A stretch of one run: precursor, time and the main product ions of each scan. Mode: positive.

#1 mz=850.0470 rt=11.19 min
95.0920 3
189.0544 2
205.1247 2
245.9410 3
247.9332 3
262.2522 4
264.2715 4
313.2765 2
338.2462 2
342.9201 2
423.2339 2
430.3749 2
431.9443 2
448.2874 2
451.9561 3
507.2452 3
543.9586 2
563.9758 6
655.9618 3
661.2728 2
675.9769 6
679.4277 2
694.0200 2
695.9880 3
791.5173 2
806.4803 3
808.0015 100
809.0096 20
810.0223 3
810.2452 2
846.4699 3
846.6265 7
847.4525 2
847.5057 3
847.5568 3
850.0468 32

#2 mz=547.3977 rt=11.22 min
97.0951 4
115.9621 6
137.0607 4
166.0476 4
167.9358 4
173.1202 4
175.1546 4
177.1159 4
190.9249 4
213.0463 4
225.0717 5
233.0453 4
237.1398 4
250.9079 4
257.2253 6
263.1897 4
272.1674 4
295.2443 4
305.2303 4
387.2755 4
416.3163 5
417.3722 9
421.3277 65
421.8383 4
422.3347 16
439.7213 4
500.1360 4
520.4270 4
521.2953 4
528.4902 5
539.4932 6
541.8505 5
544.4385 5
544.5057 4
545.3874 10
547.3937 100

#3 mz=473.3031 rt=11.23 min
97.0902 6
106.0342 7
135.1170 9
136.9978 7
139.0329 11
142.1237 6
146.1058 6
147.1193 6
169.0140 5
183.0419 12
184.0755 6
191.1029 5
224.9614 8
231.0684 7
237.0887 6
249.1141 7
249.1629 6
254.1990 8
269.2300 6
270.2303 7
271.1257 5
304.2343 7
314.0505 6
319.2592 6
339.2658 6
356.3886 8
367.7114 6
370.6538 7
426.3092 6
429.7262 6
434.7394 13
437.3131 7
471.2954 12
471.3270 19
471.3736 9
473.2993 100

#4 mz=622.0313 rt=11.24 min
165.0894 5
230.1477 5
267.2292 10
287.9457 12
310.9876 5
331.9541 6
334.1617 5
334.2409 8
348.2520 6
349.2574 5
354.0895 5
418.2209 5
419.2108 6
423.3617 5
433.2327 12
447.2153 12
459.2164 6
460.2260 13
461.2303 7
462.2418 7
487.2588 7
505.2181 6
533.2606 7
540.0027 12
561.2850 33
562.2953 17
600.4625 11
601.4547 10
603.5441 5
618.4229 5
618.4625 9
618.5003 5
619.3737 7
619.4843 21
620.4890 19
622.0301 100

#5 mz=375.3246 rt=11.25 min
95.0859 4
97.1029 3
103.0360 7
109.0988 9
117.0687 6
123.0434 100
124.0493 11
195.1262 10
216.1464 7
229.0550 7
240.0714 4
253.1950 5
256.2348 7
260.0558 8
287.8123 5
289.2169 5
292.9993 5
328.8620 4
329.1075 5
333.8247 8
341.6828 7
345.2327 7
355.2620 6
364.9001 5
372.1050 5
375.3257 67

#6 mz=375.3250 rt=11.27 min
123.0450 100
124.0481 9
125.0530 4
129.0628 8
137.0627 10
151.0761 8
152.0890 11
159.0858 6
172.0004 11
179.0742 6
210.0342 5
211.0410 10
221.1569 11
243.2118 6
256.0243 6
262.0875 7
263.2018 9
278.9045 7
286.9278 8
299.2707 7
307.9013 6
309.2276 8
331.2392 8
338.2046 8
353.7382 8
357.2773 12
358.7189 10
373.2530 7
373.8217 7
375.3257 86

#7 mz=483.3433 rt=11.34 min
81.0687 2
119.0846 2
129.0508 3
133.0955 2
137.1342 2
151.0793 2
155.1491 2
159.1094 2
193.0812 2
198.0904 2
199.1518 3
201.1187 3
203.1055 2
204.1045 3
227.1599 2
310.2358 2
321.2451 4
342.2605 2
353.1630 2
358.0627 2
370.6863 2
393.2708 2
396.8515 2
434.3919 2
439.3484 3
441.8416 3
442.2783 2
443.7050 2
465.3235 4
467.4127 2
480.2955 2
480.3415 5
480.3785 5
480.8417 2
481.3538 2
483.3441 100

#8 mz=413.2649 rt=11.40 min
81.0723 11
109.1012 16
119.0872 15
121.0981 13
139.1459 11
161.1321 11
173.1317 11
188.9813 10
189.0119 9
197.1335 8
201.0180 11
201.1588 9
217.2011 8
223.9459 13
226.9236 10
240.1821 10
243.1055 9
243.2888 9
244.1748 12
245.2276 8
249.0852 9
258.1685 9
263.0529 10
268.2596 12
285.1112 8
301.1396 18
366.2808 8
374.7317 10
375.3734 9
393.3538 9
394.3546 11
399.7310 17
411.1926 18
411.2806 12
411.3145 15
413.2677 100

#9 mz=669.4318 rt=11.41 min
87.0450 21
99.0792 4
145.0994 4
184.0702 3
219.1702 4
257.2108 5
261.1603 3
261.1861 3
279.2312 3
316.1684 3
351.2654 3
352.2547 4
353.2390 3
355.2504 3
357.2754 4
358.3093 4
373.2701 4
374.2843 3
384.3526 4
476.3332 3
568.8362 3
575.4642 3
602.4005 3
611.4594 3
626.3318 3
631.3826 3
646.4348 11
666.4105 3
666.4644 3
666.9059 4
666.9575 17
667.3951 4
667.4540 19
669.4338 100

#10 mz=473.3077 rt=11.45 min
124.0858 8
131.9978 10
148.9920 13
152.9459 7
159.1026 8
164.0652 9
166.0948 8
184.0642 9
188.0852 8
196.1687 9
205.0261 8
242.9988 7
249.0648 33
254.1591 10
256.1816 8
275.2805 8
284.0843 8
299.2610 10
305.1329 21
315.1414 8
352.2631 7
361.1948 25
362.1982 20
415.2422 14
417.2550 32
428.7205 7
432.8367 10
441.2598 9
448.3394 11
455.2286 8
455.2885 14
457.2636 12
471.2998 22
471.3406 47
471.3844 15
473.3042 100

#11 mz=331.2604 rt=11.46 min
85.1004 10
139.9819 14
142.9992 7
161.0603 9
167.0007 10
168.8695 8
185.0473 5
191.8978 8
196.9732 8
249.1585 8
271.1599 9
283.1403 9
284.8971 6
329.1555 20
329.2440 7
331.2628 100

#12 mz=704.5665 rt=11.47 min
87.0419 10
101.0660 6
155.0135 9
156.1409 6
184.0745 55
186.1180 6
203.1827 6
214.1300 6
226.0400 6
252.2676 22
257.1906 6
258.1649 6
270.2770 17
271.2751 6
280.0880 8
282.2752 12
284.2902 6
285.2334 6
335.2762 6
339.2917 7
341.1701 6
403.1879 6
404.1954 7
405.2426 6
506.4803 12
524.4955 65
524.5858 6
525.5038 16
526.4940 6
542.5083 100
543.5175 28
579.9897 11
701.4781 8
701.5223 7
702.5131 11
704.5631 10

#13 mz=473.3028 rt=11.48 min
83.0827 8
86.0947 6
137.0073 6
151.1112 6
155.0151 8
158.0408 6
183.0390 18
189.1625 6
216.1388 6
228.1217 8
249.0673 7
298.9997 7
301.2173 6
310.2702 7
349.2483 8
354.3369 7
361.1934 10
363.1462 6
365.2996 7
372.2064 6
374.1979 7
416.2428 7
418.4350 7
428.3768 6
429.3805 9
434.7386 8
435.7756 8
444.2845 7
451.3116 6
453.0597 8
458.2903 6
459.2943 8
459.3737 7
470.4233 6
471.3276 49
473.3039 100

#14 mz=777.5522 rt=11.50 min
126.0230 5
177.0523 3
184.0733 8
198.1448 3
207.1470 3
229.1430 3
238.2631 3
259.1178 3
264.2692 3
282.2765 3
292.1010 3
337.2469 3
349.2668 7
351.2544 3
365.2691 7
391.2825 10
392.2851 5
435.2703 11
436.2808 3
462.2615 6
476.8511 4
480.2792 6
481.2851 3
623.3951 3
693.9905 14
736.0244 5
738.5541 3
760.9678 3
773.4524 3
773.5873 3
774.5528 9
774.9371 4
775.4331 5
775.5084 3
775.5830 4
777.5497 100

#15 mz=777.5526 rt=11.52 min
126.0225 9
136.0905 5
145.1085 6
161.1341 5
177.0529 12
184.0714 28
221.1378 4
288.1280 4
307.9839 5
308.2653 5
326.0899 4
351.0985 6
365.2560 12
366.2718 5
389.3424 5
391.2792 22
428.4148 4
435.2683 25
441.3855 5
451.3157 5
462.2696 12
464.1888 5
480.3591 6
482.2802 9
493.3845 6
495.3537 5
630.3879 4
688.9434 5
693.9882 39
695.0013 7
697.7573 4
774.5117 5
774.5790 7
775.4718 6
775.5531 11
777.5499 100

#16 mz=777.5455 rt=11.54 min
119.0861 10
126.0211 10
184.0702 57
185.0754 7
218.9914 8
249.8951 8
256.3013 7
337.2310 7
355.2477 9
365.2403 7
365.2790 19
366.2629 9
367.1978 8
388.1567 8
391.2923 9
416.7997 7
435.2688 13
436.2798 9
449.9505 7
459.7922 9
462.2508 12
465.2074 7
494.3962 8
495.4377 8
521.9503 8
532.7322 8
579.9689 8
693.9852 47
736.0327 17
756.5660 8
769.8228 8
773.4900 8
775.4686 8
775.5162 10
775.5822 8
777.5471 100

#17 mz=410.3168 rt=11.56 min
81.0717 6
84.8847 5
95.0828 5
107.0842 6
119.0821 4
121.0972 5
124.1149 4
135.1140 6
149.1333 10
150.0651 16
151.0743 100
152.0798 7
163.0737 16
163.1469 6
175.0651 4
175.1578 4
177.0890 7
177.9522 6
181.0486 4
189.0935 8
190.0979 8
191.1049 34
203.1070 16
203.1832 6
205.1234 5
205.1922 11
206.1283 11
215.1820 5
217.1092 5
229.1198 6
231.1462 6
245.2267 4
251.1757 5
395.2892 9
408.3399 5
410.3174 91

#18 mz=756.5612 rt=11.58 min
166.0927 1
184.0733 4
202.9616 1
233.1116 1
273.1907 1
279.1590 1
290.3066 1
307.1977 1
336.2689 1
340.3194 1
364.2621 1
377.1588 2
379.3005 1
394.8402 1
400.3455 1
449.3507 1
473.3590 1
481.3021 1
485.3558 2
503.3328 1
563.8807 1
641.5264 1
674.3828 1
711.9716 2
737.5328 1
744.1631 1
753.4688 3
753.5114 2
753.5809 1
754.0561 1
754.4903 2
754.5302 3
755.0550 1
756.5600 100

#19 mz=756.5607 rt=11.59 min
184.0728 4
188.0906 1
195.0037 1
201.9136 1
203.0560 1
232.7775 1
238.1003 1
249.0940 1
256.9809 1
283.1575 2
306.2782 1
459.2538 1
482.3781 1
493.2780 1
502.3330 2
503.3495 1
533.0613 1
576.4976 1
582.4905 1
603.1929 1
617.4298 1
666.5067 1
673.3737 1
693.4286 1
711.9566 2
745.0054 1
747.0483 1
753.3802 1
753.4576 2
753.5121 2
753.5611 1
754.4839 1
754.5318 3
754.5942 1
755.0001 1
756.5576 100

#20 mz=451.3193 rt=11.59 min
76.0349 6
95.0778 10
98.9876 11
99.1145 5
116.9822 5
127.0163 12
139.0742 5
155.0081 22
156.0125 8
173.1181 5
179.1826 9
183.0405 100
201.0526 4
209.0337 4
249.2536 9
252.1024 4
255.2682 4
264.2600 5
267.2158 6
291.1928 5
307.3076 6
325.3036 5
384.3382 6
384.7697 4
393.3036 5
398.9932 5
403.8289 4
415.3514 8
433.3530 6
434.8228 4
438.3389 4
448.3159 5
449.0296 5
449.1924 7
449.7731 5
451.3136 44

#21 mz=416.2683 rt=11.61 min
97.1061 10
115.0393 9
145.9890 8
146.9580 8
147.1183 9
151.0763 17
161.1329 19
183.0028 8
193.0195 8
195.0666 8
204.0551 10
218.0347 13
225.9759 9
253.1765 9
263.1234 10
315.3020 9
331.3119 9
335.2704 11
348.6818 9
355.1877 10
379.1446 10
386.7668 9
394.7530 16
395.7479 58
395.8766 11
395.9525 8
396.0476 11
396.2521 13
396.7595 61
397.3852 23
397.9200 8
399.9333 9
404.7593 100
405.2623 35
406.7505 13
413.7558 10

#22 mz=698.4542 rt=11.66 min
87.0444 9
147.1132 3
182.0811 3
184.0711 4
188.0986 3
200.1190 4
217.1572 3
233.1715 4
250.2485 5
262.2554 3
280.2619 4
285.2440 3
296.9399 2
331.2061 3
345.2278 4
421.3191 3
591.3856 3
601.5067 3
640.4376 3
675.4583 4
676.4811 4
684.5344 4
685.9800 3
695.4730 5
695.5367 4
695.9706 18
696.4247 4
696.4884 8
696.5372 4
698.4524 100

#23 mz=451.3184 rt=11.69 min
83.0805 7
93.0724 8
95.0860 5
98.0961 5
98.9825 7
127.0128 13
133.1025 5
137.0594 5
146.0679 6
147.1168 8
150.9888 5
151.0728 5
155.0085 51
183.0402 100
198.1826 9
209.0917 6
223.0175 7
229.1623 5
229.8845 6
265.1983 5
268.2638 5
283.2329 6
297.2576 6
299.2392 5
307.2996 6
325.3108 8
355.3531 5
356.6712 6
415.0217 5
431.3445 6
432.3709 6
433.3513 5
440.7303 5
449.2005 9
449.3263 10
449.3700 6

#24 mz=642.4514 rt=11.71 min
99.0763 7
201.1154 14
202.1174 13
216.1364 9
308.1285 6
335.1589 6
336.1568 16
347.2548 6
348.1642 7
349.1664 23
350.1663 10
351.1801 16
362.1870 8
364.1901 21
376.1978 10
390.2126 7
404.2203 34
405.2273 13
471.4180 6
472.2858 62
473.2899 13
540.3416 8
608.4066 12
609.4144 25
610.4294 7
624.4427 100
625.4425 33
626.4238 22
627.4317 10
628.4254 7
628.4437 7
639.4525 15
640.4048 18
640.4637 35
640.9084 11
642.4538 89

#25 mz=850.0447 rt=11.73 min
109.1069 3
184.0714 19
204.0803 4
245.9342 5
307.2828 4
345.2748 3
359.9407 4
381.2231 3
385.1863 3
385.2896 3
431.9439 4
448.3105 3
501.3509 4
503.9426 3
509.4388 3
543.9669 7
559.0623 3
583.9600 3
589.5137 5
619.5569 3
662.5811 3
675.9778 19
693.9971 4
694.9997 3
730.5470 3
764.4988 3
806.8665 3
808.0009 100
809.0124 20
810.0068 4
840.5067 3
846.4858 3
846.5768 5
847.6027 3
847.6968 3
850.0494 35

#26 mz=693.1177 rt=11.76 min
81.0714 3
87.0435 4
184.0694 3
225.0356 3
291.1997 3
305.2520 5
313.2801 3
324.2880 4
326.1588 3
355.2613 6
407.2375 4
413.2292 4
416.0473 4
421.9918 4
550.5138 13
551.5223 9
552.3875 4
552.5362 31
553.5330 10
554.5344 4
628.9211 3
655.0333 3
656.1221 5
675.9508 3
680.7332 3
689.3618 3
689.4305 5
689.5212 6
690.4790 4
690.5792 6
691.4528 12
691.5370 21
693.1140 100

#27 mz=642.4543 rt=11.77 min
95.0868 7
109.1007 4
135.1192 6
202.1221 5
216.1397 4
261.2189 5
279.2339 11
310.1397 4
321.2393 39
322.2461 8
325.2730 9
335.1549 6
336.1577 14
347.2547 100
348.1625 3
348.2578 16
349.1623 7
350.1737 8
351.1810 3
364.1776 6
376.1895 4
391.2114 4
402.2282 4
404.2224 14
472.2815 16
473.2633 7
473.3017 6
609.4124 6
624.4415 28
625.4426 8
626.4234 5
639.4645 9
640.4117 6
640.4724 6
640.9150 7
642.4498 29

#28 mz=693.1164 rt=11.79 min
118.0859 2
137.1053 2
207.0088 2
258.2913 2
266.2879 4
268.0072 2
285.2433 2
297.0771 2
299.0570 2
305.2530 2
322.3124 3
355.2611 2
359.0380 2
364.2548 2
407.1066 2
420.9826 2
501.2404 2
542.4009 2
550.5180 12
551.5162 4
552.5377 7
553.5280 3
554.5328 2
690.4478 3
690.4842 2
690.5330 2
691.4677 4
691.5452 9
693.1177 100

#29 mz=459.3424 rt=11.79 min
81.0694 5
85.0991 3
112.1208 4
115.9678 3
117.0681 3
117.0927 4
133.0939 3
139.0720 3
146.9977 3
155.0739 4
185.1367 4
187.0916 4
190.9659 3
192.1823 4
203.0200 4
221.1452 3
222.1476 3
264.9581 4
285.2458 9
338.1750 3
350.1390 3
385.3135 3
388.3561 4
397.3681 3
420.3546 3
421.0266 5
431.3896 4
437.3226 3
438.4238 3
454.2031 3
456.3121 5
456.3850 4
457.2552 4
457.2869 9
457.3289 40
459.3383 100

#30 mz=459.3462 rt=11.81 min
81.0704 4
107.0804 5
127.0234 7
127.0368 6
148.0293 8
148.1203 5
151.0694 4
153.1317 5
161.1372 5
174.1254 4
175.1468 5
177.0730 6
180.0968 7
186.0741 7
187.0504 5
195.0473 4
195.1383 5
197.1329 5
215.0238 4
215.1253 4
219.0710 5
220.0925 4
227.0036 4
253.9047 7
273.2165 4
285.2479 4
295.2458 4
337.0988 4
414.2962 6
417.3709 4
425.3332 8
440.3454 8
443.3058 4
457.2517 5
457.3262 68
459.3427 100

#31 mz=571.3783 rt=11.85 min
87.0447 12
131.0822 11
134.1036 7
145.1040 7
184.0804 7
187.1100 6
188.0952 6
258.1671 8
280.2594 6
282.2777 9
311.1172 9
311.3130 6
327.1332 5
342.9172 5
348.1852 6
358.2169 6
365.1716 11
366.1768 10
369.1543 9
369.3483 6
379.1892 10
391.1924 15
395.7438 7
415.2735 5
419.2160 6
433.2288 23
434.2549 16
477.3661 8
527.4108 9
528.9990 6
568.4330 6
568.5065 6
568.5659 15
569.4238 9
569.5128 9
571.3734 100

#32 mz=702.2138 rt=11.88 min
87.0433 17
99.0777 14
117.0916 23
184.0722 42
223.0647 63
224.0675 18
225.0427 66
226.0437 14
281.0549 25
285.0069 24
286.0101 13
297.0789 22
299.0630 75
300.0617 14
306.2761 20
355.0695 80
356.0688 25
357.0652 16
359.0262 43
360.0201 12
361.0231 12
371.1006 100
372.0992 31
418.9975 12
429.0883 53
445.1172 58
446.1148 21
559.4594 12
681.4835 12
698.4554 38
698.9537 35
699.4571 29
699.5182 28
699.9742 24
700.5960 12
702.2235 18

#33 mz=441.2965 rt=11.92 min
121.1009 6
123.0820 4
133.1024 5
135.1161 6
139.0708 4
150.1279 3
163.1504 5
184.0685 6
189.1656 10
191.0207 4
201.0908 4
204.1013 7
215.9314 4
219.1983 6
226.0876 5
227.2424 6
243.0701 5
243.2152 3
247.2044 6
255.8150 4
271.9893 5
294.2103 4
310.6874 5
316.1573 8
357.2680 6
375.1266 4
383.2601 5
386.2356 4
390.7578 5
399.4007 4
408.3833 5
423.3622 8
429.0868 4
439.1742 4
439.3648 6
441.2993 100

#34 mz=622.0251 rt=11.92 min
106.9026 6
149.0214 6
152.9275 6
153.0931 4
165.0917 4
171.1356 5
195.1503 4
246.9160 4
247.9376 7
279.2392 4
286.1852 6
292.2137 5
295.2251 7
298.1335 7
310.9961 5
349.9563 6
351.7673 9
354.9420 4
368.2881 8
455.9860 6
458.2873 5
471.2745 5
477.9883 10
538.3329 5
540.0137 6
572.4783 5
577.2176 4
600.3815 5
602.4528 6
618.4791 22
619.3682 37
619.4339 8
619.4894 28
620.3807 13
620.4776 14
622.0324 100

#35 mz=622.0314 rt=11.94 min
137.1044 4
157.1190 11
163.1444 4
188.1083 4
213.1485 6
245.9317 9
253.2201 5
269.0030 4
270.2431 5
274.9322 5
289.9413 9
323.2542 7
333.9420 5
335.2447 7
349.2330 5
349.2606 5
357.2749 9
366.2708 6
427.8329 5
435.9735 4
475.9893 4
497.0066 6
558.0184 7
574.3799 8
585.4960 5
600.4803 6
602.4478 5
605.4734 7
618.4937 13
619.3600 27
619.4885 19
619.7453 5
620.3697 16
620.4423 14
620.5040 11
622.0300 100

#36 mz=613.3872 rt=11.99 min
88.0372 4
91.0399 4
107.0452 4
119.0875 4
137.1004 4
161.1320 6
178.0831 4
237.2186 4
253.2018 5
257.0326 4
261.2178 4
270.1124 4
271.1212 4
271.2438 4
294.2433 9
308.2716 7
319.2297 4
337.1572 4
348.2661 5
418.2611 4
420.3730 6
425.3659 7
448.8306 4
491.3674 5
508.4403 7
536.2502 4
593.3951 5
595.4752 6
600.4540 6
610.4207 4
610.4579 7
611.3081 4
611.3939 13
611.5028 4
611.5376 5
613.3890 100

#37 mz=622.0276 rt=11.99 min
123.1138 6
137.1318 6
145.1012 5
175.1290 6
189.0363 5
199.9417 5
202.1180 5
206.9721 5
246.0101 5
246.9183 7
253.2137 8
261.2221 5
270.9718 5
289.9501 5
307.2552 6
310.0121 6
348.2511 9
349.2624 8
366.2633 6
393.9664 9
540.0072 7
558.0116 9
573.3603 5
600.4811 7
601.4794 7
604.4970 6
605.5140 6
618.4690 12
619.2372 7
619.3635 17
619.4580 12
619.4950 15
620.3768 11
620.4161 7
620.4728 6
622.0276 100

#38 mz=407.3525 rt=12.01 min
83.0877 13
90.9779 8
93.0709 8
95.0248 8
99.1150 8
124.0472 8
137.0966 10
141.0227 8
141.0597 19
141.1602 8
142.0618 10
151.0778 13
161.1192 8
165.0913 7
166.0953 10
169.1624 8
176.0658 9
177.1653 8
187.0967 10
195.0685 9
195.1331 13
201.1266 7
233.1835 7
249.1558 15
251.2714 9
259.0124 8
265.1794 8
293.2075 11
310.2248 7
317.2406 11
325.2878 7
331.0901 11
355.3228 8
391.3258 12
405.3675 10
407.3486 100

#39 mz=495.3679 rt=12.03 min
85.1020 16
111.1177 13
113.0532 13
125.0609 82
139.0745 45
141.0526 16
154.0992 15
155.0107 18
157.0430 21
163.0810 17
169.0479 49
175.1123 14
197.1168 14
204.1797 13
208.1173 14
215.1091 15
220.0554 16
223.0956 15
226.1196 15
228.9446 17
234.1495 28
237.1697 19
281.1511 14
323.2210 14
333.2231 14
363.3247 47
417.3291 14
419.3441 34
441.8613 18
451.2630 18
492.3821 15
493.2149 17
493.3602 15
493.3952 19
493.5367 14
495.3635 100

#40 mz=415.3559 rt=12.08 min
85.0824 6
109.0986 4
123.0778 8
127.1454 18
135.0811 6
137.0599 6
137.1331 6
149.0274 16
151.0736 100
152.0766 21
159.1049 4
161.0896 4
166.0907 7
173.0282 6
173.1265 5
177.0883 32
182.1548 4
191.1052 13
192.1073 5
202.1138 4
205.0922 7
205.1213 16
215.1371 4
219.1418 9
229.0720 5
251.2748 4
254.1083 5
264.9413 4
308.9724 5
340.2030 6
362.0472 7
370.2138 5
392.1775 4
395.1058 4
413.2771 7
415.3524 67

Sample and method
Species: Mus musculus
Instrument: Bruker impact HD (Q-TOF)
Preparation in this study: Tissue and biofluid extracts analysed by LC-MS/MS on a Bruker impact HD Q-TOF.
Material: feces
Time: embryonic day 17.5
Treatment: saline (vehicle control)
Project: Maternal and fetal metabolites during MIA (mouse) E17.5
